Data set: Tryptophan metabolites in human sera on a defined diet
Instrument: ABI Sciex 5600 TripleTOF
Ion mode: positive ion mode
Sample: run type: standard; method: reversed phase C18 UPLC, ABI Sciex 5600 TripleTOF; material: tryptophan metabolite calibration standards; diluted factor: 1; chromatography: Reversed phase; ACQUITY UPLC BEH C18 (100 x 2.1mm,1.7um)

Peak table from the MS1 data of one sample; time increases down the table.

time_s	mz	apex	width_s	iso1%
936	179.164	5.3e1	23	-
938	307.196	1.7e2	16	-
938	211.193	1.4e2	37	-
938	215.115	1.2e2	12	-
938	109.075	9.9e1	16	-
938	139.053	9.2e1	57	-
938	93.077	7.8e1	9	-
941	331.251	1.7e2	16	-
941	311.295	1.5e2	18	-
941	268.136	1.4e2	32	-
941	237.138	1.4e2	48	-
941	285.316	9.3e1	30	-
941	144.998	8.0e1	37	-
941	139.090	7.8e1	30	-
941	149.109	7.8e1	18	-
945	137.080	5.3e1	16	-
945	59.053	4.3e1	11	-
948	339.184	7.7e1	16	-
952	218.136	1.7e2	25	-
952	301.181	1.6e2	21	-
952	209.104	1.6e2	34	-
952	285.166	1.4e2	57	-
952	181.104	1.2e2	30	-
952	281.206	1.2e2	21	-
952	420.372	1.1e2	21	-
952	186.242	1.0e2	21	-
952	332.158	9.6e1	32	-
952	265.175	8.2e1	18	-
952	327.239	7.4e1	18	-
952	181.140	7.3e1	21	-
952	149.107	7.0e1	28	-
955	281.283	1.7e2	9	-
955	268.135	1.4e2	9	-
955	144.080	8.2e1	28	-
955	224.094	6.3e1	21	-
957	163.131	1.8e2	16	-
957	309.172	1.6e2	14	-
957	371.211	1.4e2	18	-
957	371.360	1.3e2	14	-
957	283.338	1.3e2	18	-
957	323.187	1.2e2	25	-
957	487.427	1.2e2	25	-
957	223.196	1.2e2	34	-
957	355.117	1.2e2	16	-
957	337.278	9.7e1	30	-
957	204.163	8.7e1	23	-
957	150.043	8.2e1	25	-
957	293.245	7.7e1	53	-
957	207.199	7.7e1	14	-
957	134.083	6.6e1	18	-
957	141.974	5.4e1	9	-
957	187.113	5.2e1	18	-
959	429.292	9.6e1	25	-
959	369.235	8.1e1	18	-
959	111.055	4.5e1	21	-
961	385.353	1.5e2	18	-
961	341.135	1.1e2	18	-
961	299.259	1.0e2	30	-
961	267.298	8.2e1	21	-
961	183.123	7.1e1	16	-
961	135.094	7.0e1	34	-
961	175.170	6.8e1	18	-
961	271.295	6.4e1	18	-
961	109.077	4.7e1	11	-
964	125.978	1.1e2	25	-
964	306.195	9.4e1	14	-
964	429.150	8.8e1	16	-
964	197.176	6.2e1	23	-
964	145.137	5.2e1	11	-
966	199.159	1.4e2	18	-
966	241.136	1.0e2	18	-
966	249.214	9.6e1	41	-
966	255.157	9.5e1	11	-
966	123.067	8.9e1	11	-
966	223.158	6.7e1	18	-
966	229.165	6.4e1	21	-
966	222.173	6.3e1	14	-
966	123.128	5.9e1	21	-
966	200.117	5.6e1	25	-
966	161.114	5.2e1	14	-
973	274.203	1.2e2	28	-
973	257.281	1.0e2	16	-
973	242.149	9.3e1	21	-
973	81.076	5.1e1	14	-
978	489.426	2.0e2	14	-
978	343.218	1.2e2	30	-
978	269.206	9.4e1	28	-
978	225.117	8.3e1	18	-
978	223.121	5.2e1	18	-
978	181.143	5.1e1	25	-
982	431.335	2.2e2	11	58
982	355.152	1.6e2	14	-
982	352.357	1.6e2	28	-
982	235.122	1.6e2	18	-
982	229.170	1.6e2	11	-
982	420.379	1.4e2	18	-
982	406.843	1.3e2	9	-
982	280.198	1.3e2	32	-
982	235.232	1.2e2	18	-
982	269.172	1.1e2	18	-
982	221.141	1.1e2	32	-
982	215.114	1.0e2	28	-
982	257.167	1.0e2	39	-
982	199.192	1.0e2	16	-
982	302.180	8.6e1	23	-
982	200.102	8.6e1	16	-
982	209.139	8.0e1	14	-
982	229.225	7.2e1	21	-
984	301.179	1.8e2	14	-
984	267.156	1.3e2	14	-
984	197.103	1.2e2	37	-
984	125.998	9.4e1	92	-
984	240.225	8.5e1	14	-
984	211.122	7.2e1	18	-
984	174.099	6.6e1	23	-
984	384.349	6.0e1	16	-
984	80.949	4.7e1	41	-
987	459.339	2.2e2	11	-
987	293.207	1.5e2	21	-
987	117.946	1.2e2	14	-
987	194.140	1.2e2	16	-
987	163.128	1.1e2	14	-
987	201.098	1.0e2	46	-
987	307.209	1.0e2	11	-
987	99.958	9.7e1	60	-
987	243.914	9.1e1	11	-
987	102.963	8.8e1	41	-
987	283.151	7.7e1	23	-
989	371.146	1.7e2	18	-
989	237.142	1.2e2	16	-
989	135.057	5.1e1	16	-
991	191.126	1.0e2	87	-
998	70.997	1.9e2	16	-
998	94.073	1.6e2	28	-
998	367.347	1.5e2	39	-
998	371.214	1.5e2	14	-
998	257.279	1.4e2	21	-
998	313.312	1.3e2	30	-
998	301.113	1.3e2	83	-
998	169.104	1.3e2	57	-
998	229.240	1.3e2	30	-
998	258.130	1.2e2	21	-
998	253.136	1.1e2	28	-
998	349.333	1.0e2	34	-
998	61.012	1.0e2	30	-
998	131.130	8.8e1	41	-
998	185.007	8.3e1	16	-
998	97.073	7.9e1	32	-
998	111.091	7.7e1	28	-
998	148.101	7.5e1	18	-
998	133.943	7.5e1	60	-
998	57.938	7.0e1	23	-
998	339.185	6.3e1	23	-
998	91.020	6.2e1	34	-
998	207.125	6.1e1	16	-
1001	327.241	2.1e2	18	-
1001	293.173	2.0e2	16	-
1001	365.183	1.5e2	32	-
1001	360.370	1.5e2	16	-
1001	116.154	1.0e2	23	-
1003	239.177	2.2e2	25	-
1003	309.170	1.2e2	21	-
1003	123.094	1.2e2	16	-
1003	51.013	1.1e2	25	-
1003	85.001	1.1e2	23	-
1003	56.015	9.2e1	32	-
1003	355.115	8.4e1	32	-
1003	132.078	7.7e1	32	-
1003	100.084	6.7e1	14	-
1003	135.940	6.5e1	25	-
1003	93.077	6.1e1	21	-
1003	56.968	5.8e1	34	-
1003	158.135	5.5e1	21	-
1005	465.437	1.5e2	21	-
1005	237.176	1.1e2	53	-
1005	144.997	1.1e2	21	-
1005	277.173	9.9e1	23	-
1005	316.220	8.6e1	25	-
1007	353.204	1.2e2	18	-
1012	268.137	1.9e2	7	-
1012	340.397	1.7e2	25	-
1012	267.156	1.7e2	18	-
1012	269.168	1.5e2	12	-
1012	341.199	1.4e2	28	-
1012	249.143	1.2e2	23	-
1012	227.156	1.2e2	41	-
1012	297.170	1.1e2	30	-
1012	395.219	1.1e2	16	-
1012	321.356	1.1e2	23	-
1012	265.210	9.6e1	30	-
1012	387.298	9.6e1	28	-
1012	365.240	9.5e1	25	-
1012	87.943	6.6e1	41	-
1012	117.080	6.4e1	23	-
1012	177.110	5.7e1	14	-
1014	259.222	1.7e2	30	-
1014	234.119	1.7e2	37	-
1014	193.144	1.6e2	44	-
1014	185.137	1.6e2	21	-
1014	461.390	1.5e2	28	-
1014	253.209	1.4e2	28	-
1014	327.182	1.2e2	23	-
1014	155.097	1.2e2	41	-
1014	229.167	1.0e2	64	-
1014	337.202	9.5e1	30	-
1014	203.077	7.8e1	21	-
1017	367.218	1.1e2	64	-
1017	204.162	1.1e2	46	-
1017	194.140	8.5e1	18	-
1017	111.127	7.7e1	30	-
1019	455.377	2.4e2	14	-
1019	255.263	2.2e2	30	-
1019	475.300	2.1e2	28	-
1019	327.118	2.1e2	16	-
1019	229.242	2.1e2	25	-
1019	306.199	2.1e2	16	-
1019	275.198	2.0e2	39	-
1019	218.135	2.0e2	30	-
1019	257.277	2.0e2	30	-
1019	373.321	1.9e2	48	-
1019	459.239	1.8e2	25	-
1019	331.251	1.8e2	25	-
1019	185.135	1.8e2	30	-
1019	255.729	1.7e2	48	-
1019	356.343	1.7e2	23	-
1019	209.104	1.6e2	28	-
1019	293.212	1.5e2	28	-
1019	181.105	1.5e2	48	-
1019	215.115	1.5e2	11	-
1019	253.172	1.5e2	51	-
1019	195.143	1.5e2	9	-
1019	166.008	1.4e2	32	-
1019	351.225	1.4e2	30	-
1019	223.123	1.4e2	18	-
1019	329.311	1.4e2	21	-
1019	223.194	1.3e2	16	-
1019	211.193	1.3e2	34	-
1019	258.129	1.3e2	14	-
1019	255.153	1.2e2	37	-
1019	84.952	1.2e2	67	-
1019	239.097	1.2e2	14	-
1019	326.419	1.2e2	32	-
1019	371.271	1.2e2	32	-
1019	285.165	1.2e2	25	-
1019	200.097	1.2e2	12	-
1019	183.121	1.2e2	46	-
1019	235.232	9.9e1	46	-
1019	213.208	9.5e1	16	-
1019	155.123	9.0e1	37	-
1019	187.001	7.8e1	34	-
1019	107.094	7.5e1	12	-
1019	207.160	7.5e1	46	-
1021	295.188	2.4e2	51	-
1021	341.137	2.2e2	37	-
1021	393.258	2.1e2	9	-
1021	211.132	1.8e2	18	-
1021	384.376	1.4e2	23	-
1021	242.314	1.4e2	46	-
1021	350.296	1.3e2	18	-
1021	226.977	1.3e2	44	-
1021	241.208	1.2e2	18	-
1021	239.264	1.1e2	21	-
1021	209.140	1.1e2	16	-
1021	153.143	9.3e1	37	-
1021	151.091	5.4e1	18	-
1024	178.179	1.6e2	51	-
1024	197.103	1.5e2	21	-
1024	227.224	1.4e2	23	-
1024	241.139	1.3e2	34	-
1024	271.188	1.3e2	16	-
1024	197.138	1.2e2	87	-
1024	359.359	1.2e2	21	-
1024	151.128	1.2e2	41	-
1024	199.192	1.0e2	16	-
1024	175.166	1.0e2	21	-
1024	279.159	1.0e2	18	-
1024	171.161	9.3e1	46	-
1024	147.128	8.8e1	39	-
1024	181.142	8.4e1	30	-
1024	185.005	7.9e1	18	-
1024	109.075	7.0e1	21	-
1026	390.099	2.5e2	16	-
1026	303.268	1.3e2	14	-
1026	343.201	1.2e2	32	-
1026	357.350	9.2e1	18	-
1026	293.244	8.3e1	28	-
1026	269.280	7.6e1	30	-
1028	257.167	9.4e1	11	-
1030	220.016	2.4e2	30	-
1030	61.044	2.4e2	21	-
1030	367.348	2.3e2	32	-
1030	273.200	2.3e2	44	-
1030	281.282	1.6e2	37	-
1030	227.228	1.5e2	18	-
1030	342.199	1.5e2	21	-
1030	323.188	1.4e2	23	-
1030	386.362	1.4e2	34	-
1030	381.329	1.3e2	23	-
1030	205.004	1.2e2	25	-
1030	384.351	1.1e2	18	-
1030	138.142	9.8e1	55	-
1030	242.148	8.7e1	16	-
1030	137.074	7.9e1	21	-
1030	131.130	7.2e1	21	-
1030	52.009	7.1e1	32	-
1030	59.052	5.1e1	16	-
1033	233.107	1.3e2	16	-
1035	383.344	2.3e2	55	-
1035	139.124	2.2e2	25	-
1035	431.296	2.0e2	23	-
1035	114.147	1.7e2	23	-
1035	395.382	1.5e2	28	-
1035	372.150	1.3e2	51	-
1035	263.186	1.0e2	23	-
1035	239.176	1.0e2	16	-
1035	97.073	9.7e1	21	-
1035	307.187	9.3e1	23	-
1035	245.110	9.1e1	25	-
1035	240.223	8.1e1	12	-
1035	235.161	7.8e1	16	-
1035	237.250	7.2e1	18	-
1035	100.085	6.1e1	18	-
1037	327.236	2.0e2	18	-
1037	235.198	1.6e2	30	-
1037	371.211	1.6e2	44	-
1037	401.354	1.3e2	28	-
1037	193.180	1.2e2	64	-
1037	127.123	4.6e1	21	-
1040	352.299	2.2e2	39	-
1040	255.229	2.2e2	34	-
1040	253.211	1.7e2	23	-
1040	266.206	1.3e2	9	-
1040	369.238	1.3e2	14	-
1040	355.333	1.2e2	18	-
1040	196.126	1.2e2	51	-
1040	247.273	1.2e2	12	-
1040	79.027	7.7e1	23	-
1040	148.104	7.0e1	21	-
1040	115.086	5.8e1	28	-
1044	127.973	1.1e2	34	-
1044	271.184	9.2e1	12	-
1044	125.119	8.8e1	76	-
1047	221.142	1.7e2	37	-
1058	301.179	2.4e2	60	-
1058	96.969	2.4e2	23	-
1058	70.997	1.9e2	14	-
1058	140.002	1.9e2	23	-
1058	88.120	1.3e2	23	-
1058	61.012	1.2e2	21	-
1058	84.051	1.2e2	23	-
1058	79.027	1.1e2	23	-
1058	85.002	1.1e2	21	-
1058	57.056	9.8e1	16	-
1058	266.206	9.7e1	23	-
1058	163.092	9.5e1	67	-
1058	140.106	8.5e1	53	-
1058	149.074	7.6e1	25	-
1058	183.096	6.6e1	23	-
1058	57.938	6.4e1	23	-
1058	135.093	6.2e1	25	-
1058	175.165	5.7e1	25	-
1058	123.129	5.6e1	18	-
1060	487.425	2.3e2	14	-
1060	97.962	2.3e2	23	-
1060	275.196	2.2e2	23	-
1060	385.232	2.1e2	9	-
1060	145.969	2.0e2	30	-
1060	91.513	2.0e2	14	-
1060	158.170	2.0e2	14	-
1060	178.178	2.0e2	12	-
1060	101.973	1.9e2	14	-
1060	128.081	1.9e2	9	-
1060	144.083	1.9e2	18	-
1060	225.141	1.9e2	16	-
1060	271.149	1.8e2	25	-
1060	125.977	1.8e2	16	-
1060	103.965	1.7e2	30	-
1060	243.912	1.6e2	14	-
1060	85.948	1.5e2	23	-
1060	129.066	1.4e2	64	-
1060	227.226	1.4e2	18	-
1060	105.963	1.3e2	18	-
1060	147.130	1.3e2	37	-
1060	223.121	1.3e2	34	-
1060	223.139	1.3e2	14	-
1060	141.082	1.2e2	18	-
1060	351.224	1.2e2	12	-
1060	337.201	1.2e2	16	-
1060	416.325	1.1e2	41	-
1060	151.091	1.0e2	18	-
1060	141.997	1.0e2	18	-
1060	102.136	8.9e1	28	-
1060	253.213	7.9e1	25	-
1060	111.091	7.7e1	62	-
1060	135.938	7.3e1	12	-
1063	385.359	2.4e2	30	-
1063	211.127	1.4e2	16	-
1063	268.136	1.4e2	51	-
1063	309.242	1.2e2	23	-
1063	237.177	1.1e2	16	-
